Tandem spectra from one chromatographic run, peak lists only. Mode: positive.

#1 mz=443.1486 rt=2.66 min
107.0491:12 110.0730:25 119.0913:12 171.0284:12 171.0726:10 173.0962:10 174.9686:10 189.0873:18 192.0309:12 199.1168:11 212.1653:10 215.1523:12 223.0643:11 226.1149:10 233.0698:100 234.0725:13 238.1161:12 293.1349:10 313.2107:12 336.9697:11 348.9594:11 392.0012:11

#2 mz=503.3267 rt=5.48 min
102.9650:11 148.0829:10 162.0547:10 162.9730:10 186.0863:10 222.9605:9 224.9298:10 242.1515:11 244.1693:100 245.1725:31 260.0564:12 260.1640:26 261.1692:14 262.1798:14 280.9474:10 290.9778:9 300.0055:10 332.9895:12 334.9985:11 354.9150:9 360.8378:13 393.4076:9

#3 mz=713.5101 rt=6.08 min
123.1163:6 177.1652:6 216.1242:7 216.8262:6 237.2208:6 261.1525:5 265.2504:8 282.2776:25 285.2550:5 297.2935:9 298.1797:5 299.0797:5 299.3062:100 300.3068:10 397.1341:6 437.1936:15 472.1649:6 489.1461:6 548.2953:6 575.5012:28 575.6058:7 576.5145:6

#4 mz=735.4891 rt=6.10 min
149.1321:4 205.0565:4 304.9213:4 306.2765:6 323.3110:5 324.3130:4 325.3219:4 404.9084:4 410.8219:5 410.9145:4 412.8672:4 437.1933:100 438.1969:26 439.1970:11 440.9313:4 494.8383:5 503.8155:5 598.7936:6 666.3137:5 670.9964:5 693.0173:5 723.0704:5

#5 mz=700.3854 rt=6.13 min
86.0953:9 116.9189:8 161.0020:9 169.0350:7 184.0707:18 230.9952:7 244.0947:8 265.0099:8 285.2080:6 286.1804:100 287.1801:9 288.1733:7 288.2002:6 324.1399:7 344.1927:7 360.2147:7 437.1971:11 438.2106:9 449.0461:7 475.2566:6 492.1976:7 623.1290:9

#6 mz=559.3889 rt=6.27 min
69.0602:4 109.0780:5 162.0526:4 167.0812:5 170.9239:4 224.0177:4 226.0783:4 244.1655:4 250.1501:4 270.1839:34 271.1882:11 271.9068:4 272.2005:100 273.0921:4 273.2058:12 288.1144:5 288.1957:60 288.2321:4 289.1975:19 290.1975:4 316.8792:4 414.2515:4

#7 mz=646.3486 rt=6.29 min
126.1028:18 143.1056:17 162.0881:15 171.1398:15 187.0714:16 315.1041:97 316.1107:22 326.3260:16 329.1623:27 333.1133:31 353.2291:100 353.2771:17 354.2321:24 357.1812:15 371.1617:17 475.2217:34 476.2176:16 499.2878:53 500.2962:21 503.2418:32 504.3680:19 646.3461:79

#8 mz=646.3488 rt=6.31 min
143.1017:8 170.0494:10 183.0960:8 211.1324:8 288.2032:10 315.1038:69 316.1100:16 323.3275:8 325.3221:15 326.3251:12 329.1531:11 329.1908:9 333.1084:9 353.2286:100 354.2316:10 475.2168:15 499.2876:63 501.2916:8 502.8203:8 504.2463:9 541.2839:12 646.3461:28

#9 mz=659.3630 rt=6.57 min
107.0491:12 147.0638:13 214.9191:11 239.0986:10 281.9778:12 315.1121:21 322.2719:9 360.3432:11 363.2092:10 367.2463:55 368.2503:19 368.2882:10 396.9918:11 467.0673:10 489.1376:11 489.2310:22 503.2635:11 504.2443:9 513.3069:10 542.9003:13 601.1069:12 659.3648:100

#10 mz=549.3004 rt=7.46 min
104.1057:12 104.9908:11 115.9600:17 133.0630:11 147.0516:14 149.0179:13 177.1073:11 198.9651:12 233.1102:17 255.0824:11 290.0186:12 360.2409:11 379.1707:100 380.1783:22 381.1797:15 409.3001:12 455.2297:11 459.0549:11 487.2754:12 487.3142:11 488.2743:17 546.5045:12

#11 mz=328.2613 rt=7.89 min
62.9678:8 123.1137:8 131.0820:9 146.0766:8 159.0663:14 160.0704:8 171.8555:9 172.0732:16 172.1005:15 173.0808:8 184.0746:7 187.2231:8 188.0648:7 202.0976:10 228.0972:9 229.1431:9 250.1719:8 251.1066:7 284.2008:10 324.8335:9 326.3757:15 328.2630:100

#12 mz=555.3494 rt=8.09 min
167.9795:11 169.0491:13 184.0731:17 205.0507:11 211.1329:37 211.1644:12 239.1618:21 241.1592:11 295.2895:11 346.1314:14 357.1941:25 369.3312:11 384.3402:12 385.2197:14 409.2954:22 410.2377:15 410.2885:11 412.7701:11 447.3961:12 454.3607:12 493.2756:16 555.3499:100

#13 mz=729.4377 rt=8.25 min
83.9891:14 167.0483:13 184.0731:100 200.1744:20 315.1107:33 333.1221:13 399.2445:14 437.3253:28 532.2849:14 542.4830:15 575.5052:62 576.5090:64 583.3862:16 584.3899:23 591.5739:22 605.5577:39 606.5524:22 666.4840:21 720.5808:18 725.5612:18 727.4013:17 729.4402:70

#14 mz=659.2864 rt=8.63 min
130.1010:8 193.0817:9 259.3001:9 264.2696:9 301.1356:9 325.2789:8 333.1524:9 337.0125:8 338.0271:8 344.7940:8 384.2426:9 393.0841:8 521.4547:19 527.1790:8 551.3063:9 574.3234:8 582.2446:14 583.2466:11 584.3664:9 639.3131:13 640.3056:9 659.2855:100

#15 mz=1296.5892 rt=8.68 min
477.1435:10 575.5007:12 590.4417:12 638.3183:27 649.6097:11 655.3423:15 657.2332:13 658.5522:11 658.7665:13 659.2870:100 659.5219:10 660.2937:24 660.4359:14 677.2880:14 678.2868:9 756.0554:12 801.7087:10 823.6755:12 832.6946:10 838.6825:12 937.2722:12 1092.2314:10

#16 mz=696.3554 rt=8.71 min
95.0854:14 137.1340:14 184.1522:14 194.1660:15 204.0869:13 243.1978:15 260.1138:13 335.2892:17 445.2909:16 462.1949:13 468.1848:14 474.5113:19 491.2716:13 523.4692:15 579.0253:13 590.3497:19 637.3055:34 659.2884:100 659.4706:14 660.2864:28 693.4305:14 694.7764:14

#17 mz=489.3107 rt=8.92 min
120.9620:9 143.0916:11 155.1092:9 157.0961:9 173.0228:12 174.1516:11 183.1609:8 193.1729:11 213.1217:9 216.1447:10 230.9680:11 246.1581:8 267.0882:11 279.0743:10 375.2367:11 419.2370:12 419.3958:12 431.1154:10 444.3266:9 482.3727:8 487.2740:11 489.3101:100

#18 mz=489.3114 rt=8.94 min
81.0726:10 109.0741:10 111.0783:8 133.1777:8 186.1349:12 206.1910:7 211.0663:6 225.1294:7 230.2556:7 232.0871:6 233.0754:22 249.1519:6 267.0232:9 335.9813:7 336.2546:7 379.1863:10 386.3851:6 409.0710:6 416.2954:7 486.3676:8 487.3144:7 489.3115:100

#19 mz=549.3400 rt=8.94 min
88.0739:17 126.0673:18 126.0986:20 152.0104:18 164.0710:18 169.0660:17 184.0747:30 200.0996:18 208.1222:19 211.0403:18 217.1234:23 258.1523:19 265.0687:21 276.1530:18 290.0492:18 301.2067:27 433.1443:19 437.2117:24 438.2168:20 489.3223:42 546.3715:27 549.3411:100

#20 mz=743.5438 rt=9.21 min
95.0831:9 109.1019:14 184.0720:86 247.1351:9 265.2494:14 309.3042:11 325.2717:9 363.2552:11 381.3035:10 385.2353:58 386.2369:15 558.4845:26 599.5134:14 601.5213:29 602.5244:14 605.5513:100 606.5506:38 682.4839:19 683.4853:17 684.4866:12 739.5101:10 741.5541:13

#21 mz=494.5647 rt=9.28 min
98.9839:13 130.1598:13 149.0202:10 153.0634:9 183.0638:11 184.0711:8 193.0815:14 209.1901:12 212.0925:8 213.0866:10 244.2621:8 270.1765:12 283.2705:11 288.8853:12 307.1081:9 321.2220:11 323.2060:9 350.2596:9 475.4466:9 482.1058:10 492.5437:11 494.5614:100

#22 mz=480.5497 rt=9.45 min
85.0288:11 85.1021:11 100.1224:9 109.1010:13 149.0980:11 150.9778:12 155.1388:11 162.0486:10 176.0612:11 199.1165:9 227.1949:14 255.2793:12 258.2735:12 280.0280:10 284.2920:12 285.3354:10 315.1452:9 342.2884:9 403.3736:13 437.3368:14 461.3020:9 480.5518:100

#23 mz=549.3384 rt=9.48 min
105.0407:14 117.0993:14 117.9613:12 147.0442:14 163.0868:15 185.0757:13 190.0577:12 207.0692:12 247.1942:12 250.2414:14 252.2655:21 255.0905:16 264.2661:100 265.2699:14 282.2793:20 380.3866:12 383.1404:12 411.3842:48 412.3941:12 437.2195:19 491.5795:12 547.3685:15

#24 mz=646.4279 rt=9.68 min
150.1291:18 162.0960:14 179.0998:15 190.1595:17 191.0789:16 216.1399:21 217.1220:17 236.1355:15 266.2281:17 283.1225:18 311.2015:15 325.1966:15 415.2944:16 474.2815:32 586.4079:29 587.4052:15 643.4445:16 643.5200:18 644.4108:25 644.4390:24 644.5212:28 646.4259:100

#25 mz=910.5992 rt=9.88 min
120.9664:11 162.0756:88 163.0805:13 260.1653:13 283.9956:12 313.2767:10 316.2930:11 339.2899:18 340.2963:11 486.3591:17 494.7325:11 516.2194:10 522.5865:13 575.5042:22 577.5159:100 578.5212:24 579.5236:42 744.4747:11 775.6342:11 908.5103:14 908.7920:11 910.6052:16

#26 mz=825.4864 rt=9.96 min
107.8549:6 146.9837:7 166.1248:5 184.0727:100 185.0771:9 288.1942:11 289.1984:7 289.9899:7 303.9847:6 305.9806:50 306.9826:9 415.0155:5 497.1590:5 536.5671:6 641.5851:5 661.6135:6 683.5946:7 687.6545:5 755.5322:6 765.5936:8 821.5776:5 825.4828:13

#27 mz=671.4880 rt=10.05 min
100.0728:12 140.1183:14 145.0961:13 174.1727:14 175.1079:14 177.1657:14 183.1448:12 225.9654:12 237.0773:25 254.2769:14 257.1019:12 279.0996:15 283.2577:12 289.1427:14 297.0962:14 339.3750:14 561.3666:12 564.2735:12 575.5086:12 651.1208:13 669.4426:26 671.4811:100

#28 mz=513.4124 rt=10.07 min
92.0284:5 101.0596:7 138.1230:5 173.0334:6 193.9972:6 231.7664:6 255.2905:5 271.2924:6 283.3127:6 289.8158:5 305.1089:5 397.3562:5 405.3208:5 412.0398:5 423.4892:6 472.2455:6 491.0607:5 492.5533:6 510.5618:6 511.4026:5 511.5662:10 513.4147:100

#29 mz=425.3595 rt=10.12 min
104.1035:10 105.0631:7 123.0921:8 142.1181:11 162.0451:14 168.9779:7 197.0516:14 206.0822:8 227.0330:6 227.1468:8 230.0954:9 242.8443:5 305.9944:6 316.1333:7 355.3336:6 357.3412:14 367.3343:12 396.1279:11 399.1682:6 423.8033:10 425.3614:100

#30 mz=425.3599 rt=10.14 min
132.0445:11 133.8714:12 147.0541:7 147.1167:13 184.0757:21 205.1105:8 211.0894:10 215.1259:10 233.2302:12 241.0880:12 253.1400:14 314.2280:10 326.1901:8 345.2777:8 385.1786:10 399.3594:8 423.3824:6 425.3599:100

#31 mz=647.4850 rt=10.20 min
89.0566:13 95.0853:18 112.0818:13 115.0731:15 133.0880:13 147.1140:13 173.1323:12 261.1884:12 264.2590:14 265.9874:13 307.1810:13 333.1880:12 335.2217:24 391.2506:13 489.2725:13 521.2979:13 549.6028:13 589.8320:14 591.4952:14 644.4479:13 645.4727:38 647.4832:100

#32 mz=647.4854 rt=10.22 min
79.0521:13 89.0607:12 93.0668:11 96.9888:11 101.0696:10 159.0783:13 173.0962:13 211.1502:11 264.2728:11 284.2958:14 309.1991:10 313.2703:11 314.2988:10 335.2203:21 353.2766:15 391.2394:13 505.3654:11 520.5826:18 537.5916:10 645.4676:28 645.6087:11 647.4860:100

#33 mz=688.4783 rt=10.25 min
115.0629:12 145.0628:10 169.0482:12 191.1259:11 205.0848:17 223.0936:15 251.0917:100 252.0991:17 262.1446:11 269.1040:58 270.1000:16 290.1344:13 325.1673:34 326.1709:12 520.3429:10 549.4876:29 568.4042:12 575.3828:10 631.4188:24 686.4529:28 686.4677:28 688.4774:75

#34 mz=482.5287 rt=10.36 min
84.9208:10 198.1418:10 207.0569:13 226.2370:10 227.2522:11 228.2614:22 237.1079:9 255.2930:11 256.2951:9 311.7980:11 326.2974:14 327.1209:10 336.3758:17 347.2311:11 358.2331:11 404.1290:11 441.3080:15 465.5209:26 471.5545:11 479.5002:10 480.5500:82 482.5305:100

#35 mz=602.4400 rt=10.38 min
133.0607:9 161.0560:11 177.0941:10 179.0694:15 207.0642:26 208.0645:14 225.0752:100 226.0807:16 243.0925:12 253.2159:10 265.1198:10 281.1373:10 282.3114:10 298.0183:10 299.1439:15 355.2124:10 411.2812:11 433.2508:18 490.3159:26 493.2778:15 545.3772:19 602.4358:83

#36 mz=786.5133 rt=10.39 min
109.1135:5 125.0027:4 146.9817:4 164.9174:4 184.0736:100 185.0739:7 186.0752:4 229.1408:4 348.1574:4 357.2515:4 364.1651:4 364.1876:4 543.5437:4 599.5037:4 605.5506:6 606.5425:5 667.4814:4 723.5708:4 726.4922:4 727.5004:5 784.5787:4 786.5161:28

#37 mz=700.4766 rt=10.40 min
86.0953:4 124.9993:4 184.0731:100 185.0747:3 320.1471:4 321.1490:3 563.4974:9 641.4519:3 700.4775:15

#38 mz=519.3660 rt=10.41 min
95.0873:7 120.0819:5 149.0640:6 149.1320:6 166.0886:6 195.1921:7 207.0051:6 235.2258:7 264.2659:6 270.3059:6 309.1042:10 319.7774:5 334.1835:6 347.1788:7 407.2448:22 407.3052:6 408.2437:9 409.2418:7 409.3161:6 517.2219:6 517.3288:11 519.3668:100

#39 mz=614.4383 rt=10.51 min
178.1114:6 203.0686:5 215.1637:6 240.1662:6 277.1249:9 287.2021:6 299.3203:6 314.2758:6 320.2753:6 329.3282:7 372.1825:6 390.1932:9 391.1925:5 395.2860:5 397.6886:6 398.1050:6 428.2308:6 501.5822:6 502.3148:29 503.3135:14 504.3191:6 614.4386:100

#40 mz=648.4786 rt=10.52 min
264.2606:22 282.3147:19 335.2181:42 341.3182:19 357.1312:19 377.3458:18 391.2450:30 405.1890:21 423.1971:38 469.0063:22 507.3630:42 511.3166:19 533.1155:22 534.4152:19 535.3203:28 535.4451:19 536.3229:22 549.4919:20 587.5516:20 645.5502:19 646.6423:27 648.4775:100

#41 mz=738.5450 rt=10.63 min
120.9642:7 162.1017:5 164.0084:18 184.0757:11 189.1626:4 197.0822:4 238.0326:4 260.1628:20 261.1646:6 339.3521:4 359.2036:5 361.2749:4 412.7210:4 480.3961:4 549.4948:10 575.4996:11 589.1661:4 630.4185:5 679.6634:4 696.4667:4 734.5127:4 738.5488:100

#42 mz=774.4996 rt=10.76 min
146.9803:12 150.1018:11 165.1110:12 184.0727:100 195.0007:15 260.1625:17 288.1984:18 292.1811:11 305.1718:11 445.1063:12 478.2299:18 495.5667:12 576.4911:14 602.9286:14 631.5521:13 632.5718:13 633.5851:21 675.6211:11 725.5509:17 756.5450:11 769.4921:15 774.4995:40

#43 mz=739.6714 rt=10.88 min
120.9625:6 146.0052:3 150.8097:3 164.0102:8 184.0717:3 195.0036:4 258.1489:14 258.2231:3 259.1499:3 260.1650:100 261.1685:21 262.1487:5 285.7292:3 286.1779:5 288.1970:8 576.5084:3 597.4939:4 601.5123:3 695.4706:4 734.8257:3 735.4995:3 736.4978:4

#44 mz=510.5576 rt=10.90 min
116.0701:12 124.1282:11 176.0700:14 205.1157:11 239.1378:13 240.2735:12 254.2811:29 255.2279:11 282.3105:25 283.2534:13 283.3181:22 285.3381:16 308.3260:20 319.8016:14 356.3832:11 378.3109:12 455.1480:14 469.3232:12 492.5503:27 493.5461:13 508.5735:25 510.5548:100

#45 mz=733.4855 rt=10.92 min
97.1040:8 137.1314:7 149.1317:6 164.1553:6 184.0713:16 235.0909:10 258.1448:7 279.0869:7 280.0907:8 297.0954:10 311.2533:6 353.1572:8 561.3517:8 589.5167:31 590.5222:19 591.4982:7 591.5387:8 621.3680:9 673.4706:13 730.5283:9 731.5305:12 733.4852:100

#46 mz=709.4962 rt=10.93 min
90.9785:15 120.9661:15 142.1369:15 145.9878:15 163.1476:15 197.0905:15 231.1941:14 232.1310:22 260.1618:100 260.2095:15 301.2039:15 346.3638:14 481.1238:15 564.5091:16 641.5089:42 642.5074:33 643.5298:22 655.5038:16 669.4502:14 706.5246:16 707.5327:15 709.5052:16

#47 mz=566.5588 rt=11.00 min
104.9780:13 138.1350:17 222.9135:15 252.2684:15 264.2679:100 265.2702:35 266.2817:13 281.2891:23 282.2779:80 283.2856:16 284.0116:15 299.3089:27 310.3085:41 311.3171:28 312.3231:24 327.3431:23 388.9774:13 401.0906:15 425.3932:13 549.5482:14 564.3788:14 564.6094:25

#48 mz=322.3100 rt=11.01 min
97.0486:19 109.0783:16 110.0586:21 111.0637:11 126.1098:18 136.1141:13 148.0853:9 181.1408:10 194.1523:12 220.1257:9 224.2029:10 225.0997:10 237.1066:11 241.1471:10 252.1481:10 264.1224:13 279.1011:10 279.1509:9 281.1405:10 307.7431:10 320.1725:8 322.3094:100

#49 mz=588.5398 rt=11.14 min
124.0380:16 136.0587:11 163.1509:11 180.0751:12 211.1072:11 221.0651:13 226.9470:13 249.1461:13 261.2185:14 262.2283:12 266.0081:11 276.9702:15 313.2780:15 314.2816:13 377.2580:14 425.3998:16 451.2401:11 509.0460:11 549.4282:11 586.5177:12 586.6573:14 588.5370:100

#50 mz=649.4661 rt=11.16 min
139.0717:11 152.1089:8 169.1570:9 170.9820:8 195.0631:18 213.0747:25 214.0727:12 261.2637:10 262.2542:14 264.2660:17 341.3488:9 358.1475:9 361.1989:9 477.3224:11 478.3246:9 535.3259:45 536.3317:13 537.3388:16 588.5151:9 589.4467:21 647.4503:100 649.4628:89

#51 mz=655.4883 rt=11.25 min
131.0842:9 133.0855:11 135.0743:9 178.0976:8 180.9930:8 220.1663:10 264.1166:8 264.1844:9 283.2833:15 295.8970:9 298.9550:8 309.1873:8 311.2986:9 319.2329:8 320.2317:10 340.2867:8 341.3100:9 349.1771:10 447.3107:10 588.5222:12 589.5320:12 655.4882:100

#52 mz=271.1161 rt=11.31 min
55.9148:13 73.9769:13 104.0477:14 106.0660:14 107.0643:18 130.0631:24 146.0611:49 147.0667:37 148.0871:60 150.0973:13 159.0677:21 168.0723:13 172.0833:20 175.0615:100 176.1140:14 182.0970:15 186.0542:44 188.0720:61 200.1131:23 227.1470:14 230.1408:50 231.1418:14

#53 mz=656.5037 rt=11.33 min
91.0525:6 133.0651:9 149.0760:8 151.0731:6 161.0547:6 179.0701:13 190.9604:6 197.0782:6 207.0641:13 225.0752:100 226.0789:15 264.1201:8 317.2074:15 337.1982:14 393.9036:6 467.3387:8 546.3694:9 547.4245:6 588.5364:14 589.5251:6 639.6159:6 656.4946:15

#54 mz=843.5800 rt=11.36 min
90.9767:23 158.9627:22 206.8935:21 215.1286:19 255.1426:23 318.1596:35 347.1652:25 364.1712:34 407.1350:20 421.0742:22 587.3393:20 650.4817:27 690.5905:21 774.5055:33 775.4058:21 775.5010:28 782.5963:24 783.5722:21 840.4984:27 840.6466:22 841.4734:27 843.5762:100

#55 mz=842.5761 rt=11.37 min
118.0825:9 201.1611:8 242.2843:9 261.2180:9 319.1736:11 342.8774:8 346.1643:28 349.2118:8 364.1736:13 365.1763:12 493.3008:9 641.5186:8 649.4781:10 657.4918:8 662.6141:8 684.6438:9 753.3142:8 762.6343:9 774.1619:11 774.4993:10 783.5590:19 842.5764:100

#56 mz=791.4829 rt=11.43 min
90.9789:7 101.0718:7 115.0693:7 151.1028:7 167.1051:7 176.0618:8 184.0711:100 185.0694:11 225.0672:7 226.9548:8 314.2745:7 341.3118:7 344.0459:7 388.9418:9 602.9953:7 606.5737:9 649.5353:8 666.4833:11 725.5574:13 788.6229:7 789.5153:11 791.4830:34

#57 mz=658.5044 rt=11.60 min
90.9787:17 137.0619:15 151.0755:12 207.0614:19 225.0770:100 226.0758:15 233.0359:15 243.0856:15 250.9845:12 264.2693:13 269.1681:12 295.0095:13 317.1772:12 337.2029:23 437.2331:14 451.3657:12 546.3864:18 601.4376:17 655.4828:21 656.4603:21 656.4982:17 658.4955:29

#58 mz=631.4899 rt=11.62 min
82.9428:10 84.0800:13 121.0996:10 132.9872:12 133.0835:14 152.9699:12 162.0451:10 187.1503:15 294.9170:10 310.2478:11 313.2671:12 319.1908:11 337.2669:11 348.3202:10 353.2122:13 547.3080:10 560.4949:10 585.5290:20 613.6025:12 615.5712:11 629.4687:11 631.4900:100

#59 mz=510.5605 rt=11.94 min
118.0692:14 124.9357:14 158.1539:10 176.0319:10 227.1825:15 229.2275:11 235.1430:10 247.0502:11 250.0903:11 254.2835:24 257.2645:12 284.2911:10 287.1846:15 292.1580:12 323.1877:10 487.9935:12 508.2231:10 508.5828:100 508.6534:12 508.6957:12 508.7745:11 510.5580:54

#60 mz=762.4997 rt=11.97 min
77.9124:14 81.0706:17 120.9682:13 124.0839:13 184.0723:100 185.0769:20 298.9621:14 299.1959:13 321.2893:13 327.2258:16 361.0178:14 428.2382:15 437.3651:16 480.2392:21 506.2578:22 575.5059:26 576.5107:19 643.2903:16 758.6155:13 760.4821:37 760.6793:14 762.5021:56

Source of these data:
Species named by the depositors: Homo sapiens
Instrument: maXis
Preparation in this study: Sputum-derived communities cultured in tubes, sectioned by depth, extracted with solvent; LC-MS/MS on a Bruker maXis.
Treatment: untreated
Material: sputum culture section
Title: 3D WinCF Tubes
MassIVE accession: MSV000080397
